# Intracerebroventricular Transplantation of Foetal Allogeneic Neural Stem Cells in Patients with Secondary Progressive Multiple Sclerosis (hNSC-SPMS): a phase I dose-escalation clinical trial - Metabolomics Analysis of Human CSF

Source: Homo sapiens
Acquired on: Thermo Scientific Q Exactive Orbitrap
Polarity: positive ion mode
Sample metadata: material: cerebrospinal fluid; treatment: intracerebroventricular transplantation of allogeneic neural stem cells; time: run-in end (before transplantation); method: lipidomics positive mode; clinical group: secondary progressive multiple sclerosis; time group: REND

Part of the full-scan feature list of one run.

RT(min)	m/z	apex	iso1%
0.09	253.1287	1.2e4	-
0.09	271.0487	8.2e3	-
0.19	164.0294	2.7e5	-
0.19	602.5751	2.7e5	-
0.19	239.1490	2.4e5	-
0.21	262.8991	2.9e5	-
0.21	320.8577	2.7e5	-
0.21	294.8163	2.5e5	-
0.21	275.1463	2.3e5	-
0.21	436.7753	2.2e5	-
0.21	318.8608	2.2e5	-
0.21	584.7497	2.2e5	-
0.21	380.8134	2.2e5	-
0.21	344.9846	2.1e5	-
0.21	458.8224	1.9e5	-
0.21	482.8669	1.9e5	-
0.21	298.8103	1.8e5	-
0.21	438.7724	1.7e5	-
0.21	434.7781	1.7e5	-
0.23	444.7879	2.7e5	-
0.23	352.7748	2.5e5	-
0.23	502.7466	2.3e5	-
0.23	622.8537	1.8e5	-
0.23	478.7024	1.7e5	-
0.23	528.7883	1.6e5	-
0.25	450.6647	1.9e5	-
0.25	212.8389	1.7e5	-
0.27	424.8207	2.9e5	-
0.27	840.7117	2.7e5	-
0.27	274.7916	2.7e5	-
0.27	390.7089	2.6e5	-
0.27	680.6999	2.4e5	-
0.27	504.6291	2.3e5	-
0.27	818.6642	2.3e5	-
0.27	472.8849	2.0e5	-
0.27	434.8036	2.0e5	-
0.27	410.7333	1.9e5	-
0.27	756.7122	1.8e5	-
0.27	762.7026	1.8e5	-
0.27	506.8255	1.8e5	-
0.27	252.9170	1.8e5	-
0.27	498.9263	1.8e5	-
0.27	214.8361	1.6e5	-
0.27	414.9262	1.5e5	-
0.27	494.7598	1.4e5	-
0.27	172.1332	1.3e5	-
0.29	460.8454	2.9e5	-
0.29	842.7087	2.9e5	-
0.29	622.7413	2.8e5	-
0.29	804.8007	2.8e5	-
0.29	458.8483	2.7e5	-
0.29	436.8007	2.7e5	-
0.29	832.8391	2.5e5	-
0.29	496.9295	2.4e5	-
0.29	780.7557	2.4e5	-
0.29	946.7587	2.3e5	-
0.29	890.7976	2.1e5	-
0.29	866.7535	2.1e5	-
0.29	173.0422	1.9e5	-
0.29	924.7113	1.9e5	-
0.29	518.8041	1.9e5	-
0.29	247.1152	1.7e5	-
0.29	922.7148	1.6e5	-
0.29	306.9064	1.5e5	-
0.31	210.0502	2.8e5	-
0.31	273.0432	2.8e5	-
0.31	520.9738	2.7e5	-
0.31	524.7939	2.6e5	-
0.31	154.0587	2.6e5	-
0.31	910.8473	2.4e5	-
0.31	936.8894	2.4e5	-
0.31	912.8449	2.4e5	-
0.31	231.1204	2.3e5	-
0.31	460.8196	2.2e5	-
0.31	207.0144	2.1e5	-
0.31	162.0501	2.1e5	-
0.31	774.8815	2.1e5	-
0.31	152.0222	2.0e5	-
0.31	970.8041	2.0e5	-
0.31	634.9191	1.9e5	-
0.31	540.8514	1.9e5	-
0.31	484.8639	1.8e5	-
0.31	277.1048	1.7e5	-
0.31	413.0050	1.6e5	-
0.31	856.8852	1.6e5	-
0.31	165.0136	1.4e5	-
0.34	796.8458	2.9e5	-
0.34	355.0826	2.9e5	-
0.34	934.8922	2.9e5	-
0.34	484.8901	2.8e5	-
0.34	588.9613	2.7e5	-
0.34	426.9307	2.7e5	-
0.34	564.8956	2.6e5	-
0.34	690.7978	2.6e5	-
0.34	606.7968	2.6e5	-
0.34	400.8897	2.4e5	-
0.34	627.0212	2.4e5	-
0.34	552.9158	2.3e5	-
0.34	389.0405	2.1e5	-
0.34	386.8293	2.0e5	-
0.34	688.7997	1.9e5	-
0.34	566.8930	1.8e5	-
0.34	402.8867	1.7e5	-
0.34	213.0221	1.6e5	-
0.34	602.9765	1.5e5	-
0.34	495.0079	1.4e5	-
0.36	231.6640	2.8e5	-
0.36	368.9463	2.8e5	-
0.36	694.9841	2.7e5	-
0.36	762.9309	2.7e5	-
0.36	534.9894	2.6e5	-
0.36	452.9860	2.5e5	-
0.36	554.9996	2.4e5	-
0.36	450.9494	2.4e5	-
0.36	948.9832	2.3e5	-
0.36	530.8982	2.3e5	-
0.36	670.9391	2.3e5	-
0.36	554.9173	2.2e5	-
0.36	805.0415	2.2e5	-
0.36	184.9773	2.1e5	-
0.36	322.9703	1.9e5	-
0.36	530.8730	1.9e5	-
0.36	149.0185	1.5e5	-
0.36	266.1724	1.4e5	-
0.36	328.9984	1.2e5	-
0.38	472.9397	2.9e5	-
0.38	702.8911	2.8e5	-
0.38	222.1464	2.6e5	-
0.38	390.9366	2.6e5	-
0.38	487.1094	2.5e5	-
0.38	578.9610	2.5e5	-
0.38	500.9918	2.5e5	-
0.38	726.9352	2.4e5	-
0.38	395.0277	2.0e5	-
0.38	331.2088	1.7e5	-
0.38	418.9886	1.7e5	-
0.38	808.9385	1.5e5	-
0.40	399.1774	1.7e5	-
0.40	341.0336	1.6e5	-
0.40	197.1008	1.3e5	-
0.40	287.0170	1.3e5	-
0.40	352.9681	1.2e5	-
0.40	304.9621	9.4e4	-
0.42	501.0862	2.8e5	35
0.42	334.2349	1.9e5	-
0.42	236.1618	1.8e5	-
0.42	441.2244	1.8e5	-
0.42	224.0670	1.3e5	-
0.42	423.2136	1.2e5	-
0.42	286.9963	1.2e5	-
0.42	649.1233	1.1e5	-
0.42	397.1409	8.6e4	-
0.42	489.2245	8.1e4	-
0.42	379.1303	7.6e4	-
0.42	483.2714	7.3e4	-
0.44	298.1778	2.1e5	-
0.44	350.2300	6.1e4	-
0.44	266.1514	5.1e4	-
0.46	427.0677	6.2e4	-
0.46	211.1691	6.2e4	-
0.46	337.1041	5.5e4	-
0.46	291.1561	3.2e4	-
0.48	519.1962	1.5e5	-
0.48	295.1174	1.1e5	-
0.48	163.0752	9.4e4	-
0.48	397.2008	9.1e4	-
0.48	516.9739	7.6e4	-
0.48	180.9783	7.2e4	-
0.48	598.9772	7.1e4	-
0.48	412.0935	7.1e4	-
0.48	135.0804	7.0e4	-
0.48	754.9977	6.8e4	-
0.48	288.0299	5.2e4	-
0.48	762.9821	5.0e4	-
0.48	821.0236	5.0e4	-
0.48	193.1586	4.6e4	-
0.48	271.2262	4.1e4	-
0.48	165.0007	3.4e4	-
0.48	304.0080	3.4e4	-
0.48	156.0767	2.3e4	-
0.50	502.3159	2.4e5	29
0.50	508.9901	2.4e5	-
0.50	575.0156	2.3e5	31
0.50	657.0184	1.6e5	-
0.50	590.9929	1.3e5	-
0.50	249.0014	1.2e5	-
0.50	206.0274	1.1e5	-
0.50	739.0209	1.1e5	31
0.50	672.9952	8.7e4	-
0.50	222.0050	8.6e4	-
0.50	332.2197	5.3e4	-
0.50	529.2905	5.3e4	-
0.50	680.9789	5.2e4	-
0.50	321.0853	4.0e4	-
0.50	272.0171	3.9e4	-
0.50	279.0508	3.4e4	-
0.50	844.9847	3.1e4	-
0.50	154.1200	2.5e4	-
0.52	426.9870	1.8e5	-
0.52	452.9980	7.5e4	-
0.52	147.1127	6.2e4	-
0.52	198.9889	5.0e4	-
0.52	617.0047	3.9e4	-
0.52	699.0070	3.5e4	-
0.52	299.1571	2.3e4	-
0.55	353.0695	1.1e5	-
0.55	360.9581	4.6e4	-
0.57	241.1407	9.7e4	-
0.57	241.0359	6.7e4	-
0.57	535.0015	4.9e4	-
0.57	277.1765	4.0e4	-
0.57	509.9935	3.4e4	-
0.59	288.9919	1.3e5	-
0.59	362.9567	4.1e4	-
0.59	489.0705	2.3e4	-
0.59	404.2769	2.2e4	-
0.59	406.2925	2.0e4	-
0.59	154.0837	1.8e4	-
0.61	355.0279	1.4e5	-
0.61	225.1483	6.7e4	-
0.61	363.0149	6.1e4	-
0.61	301.2847	5.2e4	-
0.61	370.9952	5.0e4	-
0.61	346.9785	1.8e4	-
0.61	176.9829	1.8e4	-
0.63	183.0115	4.9e4	-
0.63	435.0550	3.4e4	-
0.63	487.1873	1.9e4	-
0.65	327.0078	7.3e4	-
0.65	348.9898	6.3e4	-
0.65	301.0118	4.9e4	-
0.65	350.9873	4.6e4	-
0.65	407.1013	4.3e4	-
0.65	367.2453	3.2e4	-
0.68	265.0529	2.8e5	-
0.68	323.0646	2.6e5	29
0.68	309.2058	2.5e5	-
0.68	345.0465	1.1e5	-
0.68	279.0299	9.2e4	-
0.68	339.0424	8.1e4	-
0.68	331.1879	6.6e4	-
0.68	286.0368	6.3e4	-
0.68	415.1513	4.9e4	-
0.68	361.0239	4.8e4	-
0.68	287.0346	4.0e4	-
0.68	367.0411	4.0e4	-
0.68	369.2621	2.8e4	-
0.68	237.1848	2.3e4	-
0.68	255.2316	1.8e4	-
0.68	289.9929	1.8e4	-
0.70	153.1022	2.4e4	-
0.72	294.2426	4.6e4	-
0.72	553.0207	2.2e4	-
0.74	253.9964	5.6e4	-
0.74	247.0114	4.4e4	-
0.74	292.2269	4.3e4	-
0.74	166.0544	4.1e4	-
0.74	762.1782	2.6e4	-
0.74	169.1335	2.2e4	-
0.74	209.1283	2.2e4	-
0.74	157.0971	2.0e4	-
0.76	283.0303	2.7e5	-
0.76	289.0588	2.7e5	-
0.76	228.0211	2.4e5	-
0.76	333.1185	2.4e5	-
0.76	266.0692	2.2e5	-
0.76	271.0480	2.2e5	-
0.76	284.1209	2.0e5	-
0.76	329.1263	1.9e5	-
0.76	285.1173	1.8e5	-
0.76	331.1056	1.8e5	-
0.76	338.1083	1.8e5	-
0.76	229.0189	1.6e5	-
0.76	397.0830	1.5e5	42
0.76	249.0576	1.5e5	-
0.76	334.1158	1.5e5	-
0.76	250.0554	1.3e5	-
0.76	266.0867	1.3e5	-
0.76	251.0367	1.3e5	-
0.76	137.7192	1.2e5	-
0.76	230.0005	1.2e5	-
0.76	265.0896	1.1e5	-
0.76	252.0348	1.0e5	-
0.76	302.0571	9.8e4	-
0.76	359.1188	9.5e4	-
0.76	230.9981	9.3e4	-
0.76	375.0302	9.2e4	-
0.76	209.0114	9.1e4	-
0.76	230.9806	8.8e4	-
0.76	286.0989	8.5e4	-
0.76	287.0967	7.6e4	-
0.76	253.0161	7.4e4	-
0.76	419.0650	7.0e4	-
0.76	210.9905	6.6e4	-
0.76	254.0139	6.0e4	-
0.76	288.0785	6.0e4	-
0.76	192.9795	6.0e4	-
0.76	270.0674	5.4e4	-
0.76	208.0314	5.3e4	-
0.76	268.0886	5.1e4	-
0.76	419.0775	4.6e4	-
0.76	289.0758	4.5e4	-
0.76	271.0653	4.4e4	-
0.76	284.0289	4.4e4	-
0.76	191.0001	4.0e4	-
0.76	308.1165	3.8e4	-
0.76	209.1535	3.6e4	-
0.76	140.9857	3.2e4	-
0.76	569.1921	2.9e4	-
0.76	156.1019	2.8e4	-
0.76	540.1470	2.8e4	-
0.76	218.1751	2.3e4	-
0.76	200.1131	1.9e4	-
0.78	519.1967	8.9e4	-
0.78	206.1751	2.7e4	-
0.78	203.0932	2.6e4	-
0.78	185.1285	2.4e4	-
0.78	148.1331	2.0e4	-
0.78	162.0665	1.9e4	-
0.78	277.2160	1.8e4	-
0.78	172.0967	1.8e4	-
0.80	142.0349	1.8e5	-
0.80	397.2008	1.5e5	-
0.80	446.2532	1.5e5	33
0.80	295.1174	1.2e5	-
0.80	135.0803	8.4e4	-
0.80	488.3000	7.8e4	-
0.80	846.4407	6.7e4	-
0.80	529.2908	6.3e4	-
0.80	516.3321	5.3e4	-
0.80	504.2958	4.6e4	-
0.80	490.2799	4.1e4	-
0.80	260.0804	2.5e4	-
0.80	593.1577	2.2e4	-
0.80	206.9889	2.2e4	-
0.82	206.0774	6.9e4	-
0.82	455.2534	6.0e4	-
0.82	255.1928	5.1e4	-
0.82	171.1128	2.5e4	-
0.85	222.0551	5.6e4	-
0.85	486.9955	4.5e4	-
0.85	184.1333	1.8e4	-
0.85	185.0592	1.7e4	-
0.85	183.1129	1.7e4	-
0.87	471.0184	3.7e4	-
0.87	513.0065	3.3e4	-
0.87	183.0979	3.1e4	-
0.87	448.1171	3.0e4	-
0.87	304.2997	2.3e4	-
0.87	391.0125	2.2e4	-
0.89	244.1030	8.0e4	-
0.89	389.0154	6.7e4	-
0.89	349.0005	5.9e4	-
0.89	431.0038	4.9e4	-
0.89	249.1848	3.6e4	-
0.89	284.2948	2.3e4	-
0.89	420.9698	2.0e4	-
0.91	335.1254	7.5e4	-
0.91	353.0695	5.9e4	-
0.91	220.9710	2.1e4	-
0.91	237.1849	2.0e4	-
0.91	225.0718	1.9e4	-
0.91	211.1692	1.6e4	-
0.93	158.0124	1.0e5	-
0.93	431.3155	4.6e4	-
0.93	160.0454	4.1e4	-
0.93	379.1305	2.4e4	-
0.93	483.1543	2.2e4	-
0.93	241.0494	2.1e4	-
0.93	300.0239	2.0e4	-
0.93	167.1543	2.0e4	-
0.93	195.0540	1.5e4	-
0.95	183.0615	1.2e5	-
0.95	200.2009	5.0e4	-
0.95	445.2463	2.7e4	-
0.95	143.0357	2.3e4	-
0.95	173.0784	2.1e4	-
0.95	457.1988	1.8e4	-
0.98	301.1409	1.9e5	21
0.98	318.2403	9.7e4	-
0.98	486.0948	6.4e4	-
0.98	199.0389	4.4e4	-
0.98	387.1928	3.1e4	-
0.98	228.2686	2.9e4	-
0.98	381.1669	1.8e4	-
1.00	227.1058	7.0e4	-
1.00	179.0763	4.9e4	-
1.00	209.0809	4.2e4	-
1.00	354.3113	4.0e4	-
1.00	218.1066	3.1e4	-
1.00	383.0476	2.7e4	-
1.00	297.2617	2.6e4	-
1.00	505.1985	2.1e4	-
1.00	176.0230	1.6e4	-
1.02	301.2848	5.2e4	-
1.02	262.1496	2.6e4	-
1.02	521.1836	2.0e4	-
1.02	368.0715	1.7e4	-
1.04	413.0728	2.3e5	29
1.04	429.0469	7.1e4	30
